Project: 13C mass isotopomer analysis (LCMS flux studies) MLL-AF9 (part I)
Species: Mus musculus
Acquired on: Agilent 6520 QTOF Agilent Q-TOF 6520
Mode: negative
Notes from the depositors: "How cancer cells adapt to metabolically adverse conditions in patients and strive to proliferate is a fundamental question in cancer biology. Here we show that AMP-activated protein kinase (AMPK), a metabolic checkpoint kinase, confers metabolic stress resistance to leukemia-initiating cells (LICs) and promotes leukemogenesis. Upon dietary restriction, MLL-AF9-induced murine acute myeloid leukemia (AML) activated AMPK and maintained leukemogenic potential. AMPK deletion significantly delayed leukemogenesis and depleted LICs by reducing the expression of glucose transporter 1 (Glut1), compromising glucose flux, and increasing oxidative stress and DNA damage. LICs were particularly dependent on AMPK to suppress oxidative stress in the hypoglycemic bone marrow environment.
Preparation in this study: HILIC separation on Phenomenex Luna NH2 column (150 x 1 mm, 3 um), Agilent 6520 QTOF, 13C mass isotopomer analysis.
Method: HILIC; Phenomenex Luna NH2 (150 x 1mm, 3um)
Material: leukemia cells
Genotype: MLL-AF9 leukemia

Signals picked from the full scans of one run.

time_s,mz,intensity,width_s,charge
858,409.236,8.3e3,8,1
858,467.277,8.1e3,11,1
861,395.256,1.9e4,8,1
863,491.727,6.5e3,9,2
864,824.379,9.9e4,8,1
864,984.464,1.6e4,8,1
865,854.390,1.6e4,9,1
865,177.034,6.9e3,16,1
866,128.035,1.8e4,17,-
866,228.098,1.4e4,17,1
866,796.226,1.1e4,9,1
866,260.088,9.0e3,16,-
866,160.006,7.1e3,17,1
866,177.032,6.6e3,10,1
867,306.076,2.1e6,16,1
867,272.088,8.9e4,16,1
867,635.142,3.2e4,11,1
867,143.046,2.4e4,16,1
867,254.077,1.3e4,16,1
867,288.065,1.2e4,16,1
868,328.058,5.9e4,19,1
869,344.031,9.9e3,19,1
875,353.048,4.7e4,8,-
875,615.262,8.3e3,8,-
876,354.051,2.3e4,14,1
876,140.011,1.1e4,13,-
878,454.110,2.5e4,11,1
879,274.089,9.3e3,23,-
880,259.129,9.4e3,8,-
881,318.076,3.6e4,18,-
883,245.114,3.0e4,8,1
883,229.134,1.4e4,7,-
885,293.114,1.2e4,7,1
886,231.097,2.1e4,6,1
888,217.084,1.0e4,7,-
888,171.041,8.5e3,8,-
888,279.097,6.7e3,8,-
889,203.067,1.7e4,6,-
890,257.078,1.8e4,7,-
890,275.089,7.1e3,9,-
891,247.092,9.7e3,8,-
892,243.062,1.8e4,6,-
893,231.062,3.1e4,5,-
893,261.072,2.0e4,7,1
893,233.076,1.5e4,8,-
893,189.055,1.3e4,8,-
893,144.065,7.2e3,7,-
894,188.055,5.7e4,7,-
894,218.066,4.2e4,7,1
894,190.061,6.7e3,7,-
895,187.095,1.0e4,5,-
896,174.039,2.1e5,6,1
896,88.040,6.5e3,6,-
897,130.049,4.3e4,8,-
897,161.044,2.3e4,7,-
897,422.154,6.8e3,7,-
899,147.028,1.6e5,6,1
899,129.018,5.4e4,6,-
899,251.002,1.1e4,7,1
899,112.040,7.9e3,6,-
904,117.016,3.7e4,10,1
907,274.024,3.3e4,11,-
908,133.013,4.8e5,15,1
908,275.021,1.4e5,10,1
908,115.003,1.4e5,15,1
908,308.991,4.2e4,9,1
908,71.014,2.8e4,14,1
908,289.021,6.6e3,6,-
909,386.968,8.0e3,9,1
910,613.138,3.4e4,9,1
910,322.044,6.4e3,8,-
914,236.987,3.4e4,11,1
914,572.079,7.9e3,8,1
917,129.018,2.9e4,8,1
917,85.029,8.0e3,9,1
918,378.096,1.3e4,9,1
920,628.054,2.2e4,8,1
920,302.531,6.7e3,8,-
920,632.068,6.4e3,7,1
921,606.073,5.7e5,7,1
921,610.086,1.5e5,7,1
921,614.102,1.6e4,8,1
921,563.068,6.6e3,8,1
922,784.148,1.2e4,8,1
924,535.036,9.2e3,7,1
924,323.027,6.3e3,7,1
925,567.054,3.2e5,8,1
925,569.060,1.3e5,8,1
925,565.047,6.3e4,8,1
925,571.066,4.7e4,8,1
925,589.035,1.2e4,9,1
926,171.063,9.4e3,5,1
927,173.012,1.5e4,9,-
928,171.006,3.2e4,8,-
928,174.938,2.2e4,8,1
929,326.979,6.9e3,8,-
929,664.116,6.2e3,8,1
930,382.099,7.7e3,10,1
931,229.011,3.5e4,7,1
931,289.033,1.9e4,9,1
